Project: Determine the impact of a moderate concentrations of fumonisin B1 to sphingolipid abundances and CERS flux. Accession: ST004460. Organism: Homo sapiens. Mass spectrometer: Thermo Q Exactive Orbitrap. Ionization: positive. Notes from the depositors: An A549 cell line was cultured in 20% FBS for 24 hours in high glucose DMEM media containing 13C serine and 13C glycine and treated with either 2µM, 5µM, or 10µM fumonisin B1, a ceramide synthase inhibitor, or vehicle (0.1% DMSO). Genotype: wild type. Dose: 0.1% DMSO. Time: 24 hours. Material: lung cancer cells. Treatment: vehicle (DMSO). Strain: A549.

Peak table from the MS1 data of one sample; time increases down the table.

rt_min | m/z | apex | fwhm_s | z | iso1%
9.83 | 435.420 | 2.5e5 | 6 | - | -
9.83 | 508.458 | 1.7e5 | 5 | - | -
9.85 | 546.285 | 3.2e5 | 7 | 1 | 27
9.85 | 369.352 | 2.9e5 | 54 | 1 | 34
9.86 | 540.327 | 6.7e5 | 6 | 1 | 41
9.86 | 571.397 | 1.9e5 | 4 | - | -
9.87 | 437.436 | 1.4e6 | 5 | 1 | 30
9.87 | 454.462 | 7.3e5 | 5 | 1 | 36
9.87 | 545.282 | 7.2e5 | 7 | - | -
9.87 | 459.417 | 2.5e5 | 6 | 1 | 29
9.87 | 792.292 | 2.0e5 | 6 | 1 | 29
9.87 | 815.484 | 1.9e5 | 9 | 1 | 43
9.87 | 350.342 | 1.7e5 | 5 | - | -
9.87 | 810.529 | 1.7e5 | 12 | 1 | 59
9.88 | 744.563 | 8.1e5 | 5 | - | -
9.88 | 766.545 | 4.0e5 | 5 | - | -
9.89 | 749.544 | 4.2e5 | 6 | 1 | 42
9.92 | 681.428 | 2.7e5 | 5 | 1 | 38
9.92 | 705.414 | 2.7e5 | 5 | 2 | 61
9.92 | 698.455 | 1.9e5 | 4 | 1 | 46
9.92 | 716.405 | 1.8e5 | 4 | 2 | 71
9.93 | 1387.840 | 6.6e5 | 4 | 1 | 63
9.93 | 1382.884 | 5.8e5 | 5 | 1 | 71
9.93 | 772.302 | 3.0e5 | 8 | - | -
9.93 | 505.462 | 2.8e5 | 9 | 1 | 33
9.93 | 679.405 | 1.7e5 | 6 | - | -
9.93 | 1365.858 | 6.3e5 | 5 | 1 | 69
9.93 | 606.450 | 2.6e5 | 7 | 1 | 39
9.93 | 790.313 | 2.1e5 | 8 | - | -
9.93 | 774.565 | 1.6e5 | 13 | - | -
9.94 | 711.877 | 6.0e5 | 6 | 2 | 80
9.94 | 680.889 | 2.4e5 | 4 | - | -
9.94 | 414.358 | 2.2e5 | 5 | - | -
9.94 | 425.378 | 1.9e5 | 5 | 1 | 39
9.94 | 740.856 | 1.6e5 | 4 | 1 | 43
9.95 | 700.886 | 1.2e6 | 5 | 2 | 73
9.95 | 776.233 | 7.6e5 | 5 | 1 | 73
9.95 | 460.415 | 2.8e5 | 5 | 1 | 24
9.95 | 689.895 | 2.4e5 | 4 | 2 | 58
9.95 | 678.904 | 2.1e5 | 5 | - | -
9.95 | 1338.789 | 1.6e5 | 3 | 1 | 67
9.96 | 1394.755 | 1.9e5 | 4 | - | -
9.96 | 1400.764 | 1.6e5 | 5 | 1 | 138
9.97 | 681.392 | 1.7e5 | 7 | 2 | 62
9.98 | 796.263 | 4.9e5 | 11 | 1 | 32
9.98 | 647.512 | 3.4e5 | 5 | - | -
9.98 | 542.478 | 1.6e5 | 7 | - | -
9.99 | 429.373 | 3.9e5 | 9 | 1 | 39
9.99 | 489.467 | 3.9e5 | 7 | - | -
10.00 | 507.477 | 6.1e5 | 7 | 1 | 35
10.00 | 303.305 | 4.2e5 | 5 | - | -
10.00 | 524.504 | 3.9e5 | 7 | 1 | 43
10.00 | 321.315 | 1.9e6 | 5 | 1 | 23
10.00 | 744.562 | 1.3e6 | 5 | 1 | 53
10.00 | 376.298 | 5.0e5 | 4 | - | -
10.00 | 545.491 | 4.3e5 | 4 | 1 | 51
10.00 | 425.339 | 2.6e5 | 5 | - | -
10.00 | 1169.716 | 2.1e5 | 5 | 1 | 54
10.00 | 355.368 | 1.8e5 | 6 | - | -
10.00 | 355.070 | 1.7e5 | 10 | - | -
10.00 | 846.828 | 1.5e5 | 4 | - | -
10.00 | 1066.543 | 1.5e5 | 6 | - | -
10.01 | 867.518 | 1.7e6 | 9 | - | -
10.01 | 531.475 | 1.5e6 | 4 | 1 | 36
10.01 | 1175.704 | 1.0e6 | 5 | 1 | 76
10.01 | 766.544 | 5.6e5 | 6 | 1 | 39
10.01 | 385.346 | 3.8e5 | 5 | - | -
10.01 | 509.493 | 3.4e5 | 5 | - | -
10.01 | 529.459 | 3.3e5 | 5 | - | -
10.01 | 568.530 | 2.6e5 | 6 | - | -
10.01 | 1006.662 | 2.5e5 | 5 | 1 | 75
10.01 | 969.441 | 2.3e5 | 8 | 1 | 62
10.01 | 367.336 | 2.3e5 | 4 | - | -
10.01 | 892.510 | 1.6e5 | 7 | - | -
10.02 | 911.482 | 1.1e6 | 10 | 1 | 56
10.02 | 526.520 | 5.7e5 | 5 | 1 | 43
10.02 | 905.474 | 2.9e5 | 8 | - | -
10.02 | 1197.685 | 1.9e5 | 4 | 1 | 116
10.02 | 540.535 | 1.8e5 | 4 | - | -
10.02 | 520.509 | 1.8e5 | 5 | - | -
10.03 | 788.297 | 2.9e5 | 14 | - | -
10.03 | 449.360 | 2.1e5 | 7 | - | -
10.03 | 1170.749 | 1.8e5 | 4 | 1 | 82
10.03 | 489.429 | 1.7e5 | 9 | - | -
10.04 | 547.472 | 1.8e5 | 16 | - | -
10.04 | 456.441 | 1.6e5 | 7 | - | -
10.05 | 446.399 | 2.0e5 | 8 | - | -
10.05 | 756.310 | 1.9e5 | 14 | - | -
10.05 | 748.548 | 1.9e5 | 18 | 1 | 47
10.06 | 860.544 | 3.9e5 | 10 | 1 | 61
10.06 | 865.500 | 3.7e5 | 5 | 1 | 62
10.07 | 836.544 | 3.1e5 | 10 | 1 | 63
10.07 | 841.500 | 2.1e5 | 13 | 1 | 49
10.07 | 650.476 | 1.5e5 | 6 | 1 | 48
10.08 | 822.516 | 1.8e6 | 5 | 1 | 39
10.08 | 844.498 | 5.8e5 | 5 | 1 | 44
10.08 | 887.557 | 2.4e5 | 8 | - | -
10.09 | 817.560 | 1.6e6 | 5 | 1 | 48
10.09 | 800.533 | 9.9e5 | 5 | 1 | 46
10.09 | 601.517 | 1.9e5 | 9 | - | -
